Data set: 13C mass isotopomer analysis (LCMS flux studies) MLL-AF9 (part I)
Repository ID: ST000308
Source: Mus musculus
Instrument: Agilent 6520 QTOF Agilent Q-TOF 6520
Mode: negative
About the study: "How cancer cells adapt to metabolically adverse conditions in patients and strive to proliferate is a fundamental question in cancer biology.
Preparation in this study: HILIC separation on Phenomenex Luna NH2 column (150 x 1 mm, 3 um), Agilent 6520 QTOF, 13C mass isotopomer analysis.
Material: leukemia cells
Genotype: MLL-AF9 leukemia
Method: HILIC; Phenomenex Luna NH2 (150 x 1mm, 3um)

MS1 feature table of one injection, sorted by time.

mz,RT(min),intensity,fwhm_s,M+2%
454.325,2.06,1.2e3,8,-
563.394,2.06,1.2e3,8,-
708.586,2.06,1.2e3,6,-
859.640,2.06,1.2e3,14,-
687.560,2.07,3.7e3,4,-
457.227,2.07,2.5e3,11,-
600.372,2.07,2.1e3,12,-
836.639,2.07,2.1e3,19,-
756.565,2.07,1.7e3,11,-
569.368,2.07,1.5e3,11,-
669.574,2.07,1.4e3,21,-
687.406,2.09,5.7e3,10,50
289.086,2.09,3.3e3,13,-
515.425,2.09,2.1e3,23,-
224.029,2.09,1.9e3,33,-
834.627,2.09,1.6e3,11,-
658.545,2.09,1.6e3,10,-
795.312,2.09,1.2e3,5,-
136.891,2.11,4.6e3,18,-
657.509,2.11,4.0e3,16,-
850.637,2.11,2.5e3,7,-
686.582,2.11,2.4e3,22,-
832.629,2.11,1.4e3,11,-
671.282,2.11,1.3e3,5,-
412.258,2.11,1.2e3,8,-
656.513,2.12,5.8e3,12,-
379.267,2.12,4.9e3,5,50
825.595,2.12,3.9e3,8,-
674.565,2.12,3.1e3,5,-
377.298,2.12,2.6e3,17,-
614.530,2.12,2.0e3,14,-
135.894,2.12,1.7e3,17,-
374.299,2.12,1.5e3,7,-
372.302,2.14,3.7e3,15,-
240.059,2.14,2.1e3,32,-
773.621,2.14,1.7e3,4,-
483.353,2.14,1.7e3,13,-
900.663,2.14,1.6e3,16,-
314.080,2.14,1.5e3,9,-
487.394,2.14,1.4e3,12,-
770.616,2.14,1.3e3,6,-
431.167,2.14,1.3e3,6,-
883.692,2.14,1.2e3,13,-
1017.224,2.16,5.6e3,10,47
1015.226,2.16,4.6e3,10,-
707.546,2.16,3.5e3,18,-
867.186,2.16,3.0e3,8,95
149.009,2.16,2.1e3,28,-
433.136,2.16,1.5e3,13,-
739.565,2.16,1.5e3,8,-
837.639,2.16,1.4e3,21,-
599.367,2.17,5.0e3,19,-
705.991,2.17,3.5e3,11,-
706.556,2.17,3.3e3,9,-
727.992,2.17,2.6e3,17,-
966.998,2.17,2.6e3,9,-
601.367,2.17,2.2e3,17,-
982.991,2.17,2.1e3,19,-
438.311,2.17,1.7e3,11,-
855.977,2.17,1.6e3,16,-
827.985,2.17,1.6e3,13,-
644.566,2.17,1.4e3,14,-
851.663,2.17,1.4e3,9,-
682.562,2.19,5.7e3,8,-
211.130,2.19,4.2e3,11,-
821.644,2.19,4.2e3,13,-
689.540,2.19,2.4e3,13,-
741.608,2.19,2.1e3,17,-
899.663,2.19,2.0e3,15,-
631.498,2.19,1.8e3,7,-
591.316,2.19,1.7e3,17,-
133.052,2.19,1.5e3,22,-
691.550,2.19,1.4e3,14,-
799.559,2.19,1.4e3,7,-
434.264,2.19,1.3e3,5,-
588.466,2.19,1.2e3,16,-
211.133,2.21,3.5e3,9,-
849.662,2.21,2.4e3,7,-
744.620,2.21,1.9e3,9,-
433.141,2.21,1.7e3,8,-
901.663,2.21,1.3e3,15,-
966.002,2.21,1.3e3,14,-
755.549,2.22,3.2e3,11,-
737.548,2.22,2.7e3,8,-
619.481,2.22,2.0e3,20,-
771.641,2.22,1.7e3,10,-
128.034,2.22,1.6e3,14,-
1089.242,2.22,1.3e3,9,-
437.309,2.24,4.9e3,12,-
687.551,2.24,3.9e3,7,-
737.336,2.24,3.5e3,14,70
745.625,2.24,2.9e3,14,59
643.556,2.24,2.8e3,8,-
1091.241,2.24,1.6e3,8,-
719.601,2.24,1.4e3,13,-
463.334,2.24,1.3e3,6,-
431.172,2.24,1.2e3,5,-
392.827,2.26,3.4e3,8,-
743.609,2.26,3.4e3,8,-
698.585,2.26,2.8e3,22,-
672.570,2.26,2.8e3,17,-
275.104,2.26,2.5e3,10,-
645.502,2.26,2.3e3,11,-
827.573,2.26,2.3e3,16,-
773.631,2.26,1.9e3,7,-
590.477,2.26,1.6e3,12,-
339.323,2.26,1.5e3,7,-
644.550,2.26,1.2e3,5,-
767.606,2.26,1.2e3,7,-
786.670,2.26,1.2e3,7,-
617.481,2.27,5.5e3,18,-
753.556,2.27,5.0e3,27,-
397.090,2.27,4.8e3,5,-
390.827,2.27,4.8e3,10,-
452.161,2.27,4.7e3,6,-
388.830,2.27,4.5e3,10,-
424.789,2.27,4.2e3,9,-
695.174,2.27,3.7e3,7,65
422.792,2.27,3.7e3,10,-
715.589,2.27,3.3e3,4,-
426.787,2.27,3.3e3,12,-
674.551,2.27,3.1e3,8,-
575.115,2.27,2.8e3,6,-
469.117,2.27,2.7e3,6,-
704.575,2.27,2.5e3,21,-
386.828,2.27,2.4e3,11,-
468.167,2.27,2.3e3,6,-
385.063,2.27,2.2e3,6,-
958.972,2.27,2.2e3,20,-
589.167,2.27,2.1e3,9,-
577.122,2.27,1.9e3,7,-
553.188,2.27,1.9e3,15,-
428.785,2.27,1.7e3,11,-
829.565,2.27,1.5e3,11,-
616.499,2.27,1.3e3,4,-
757.540,2.27,1.3e3,5,-
740.337,2.27,1.2e3,8,-
661.347,2.27,1.2e3,8,-
239.126,2.29,5.8e3,14,-
673.533,2.29,5.2e3,13,-
115.075,2.29,5.0e3,25,-
383.066,2.29,3.1e3,6,-
129.090,2.29,3.1e3,25,-
615.481,2.29,2.7e3,11,-
455.060,2.29,2.5e3,7,-
712.521,2.29,2.3e3,10,-
249.158,2.29,2.2e3,7,-
311.115,2.29,2.1e3,6,-
221.153,2.29,1.6e3,12,-
533.121,2.29,1.4e3,4,-
1092.242,2.29,1.4e3,8,-
723.476,2.31,5.4e3,3,-
579.079,2.31,5.1e3,4,-
659.196,2.31,4.8e3,6,-
401.050,2.31,4.2e3,5,-
713.184,2.31,3.9e3,6,68
539.141,2.31,3.7e3,5,-
369.240,2.31,3.7e3,28,-
93.034,2.31,3.3e3,8,-
273.152,2.31,3.3e3,5,-
419.082,2.31,2.8e3,4,-
773.153,2.31,2.1e3,11,-
437.136,2.31,1.8e3,16,-
319.095,2.32,3.7e3,5,-
327.031,2.32,3.3e3,44,-
515.312,2.32,3.0e3,5,-
565.356,2.32,2.6e3,7,-
489.338,2.32,2.4e3,3,-
505.289,2.32,2.0e3,5,-
595.123,2.32,1.7e3,4,-
1051.652,2.34,5.4e3,5,-
514.307,2.34,4.7e3,5,-
626.351,2.34,4.1e3,6,-
628.366,2.34,4.0e3,5,-
224.067,2.34,4.0e3,6,-
608.386,2.34,3.8e3,6,-
409.237,2.34,3.7e3,4,-
281.247,2.34,3.4e3,7,-
264.159,2.34,3.0e3,4,-
794.948,2.34,2.9e3,5,-
636.349,2.34,2.7e3,4,-
844.947,2.34,2.7e3,5,-
372.162,2.34,2.7e3,4,-
744.951,2.34,2.6e3,5,-
513.321,2.34,2.5e3,4,-
894.942,2.34,2.4e3,5,-
610.402,2.34,2.4e3,10,-
944.942,2.34,2.4e3,5,-
644.959,2.34,2.2e3,6,-
994.937,2.34,2.1e3,5,-
597.356,2.34,2.1e3,19,-
464.311,2.34,1.8e3,6,-
607.383,2.34,1.8e3,10,-
629.360,2.34,1.7e3,5,-
590.261,2.36,5.3e3,8,-
1037.673,2.36,3.7e3,5,-
1081.691,2.36,3.3e3,5,-
1077.701,2.36,3.3e3,4,-
1079.686,2.36,3.0e3,4,-
694.956,2.36,2.7e3,5,-
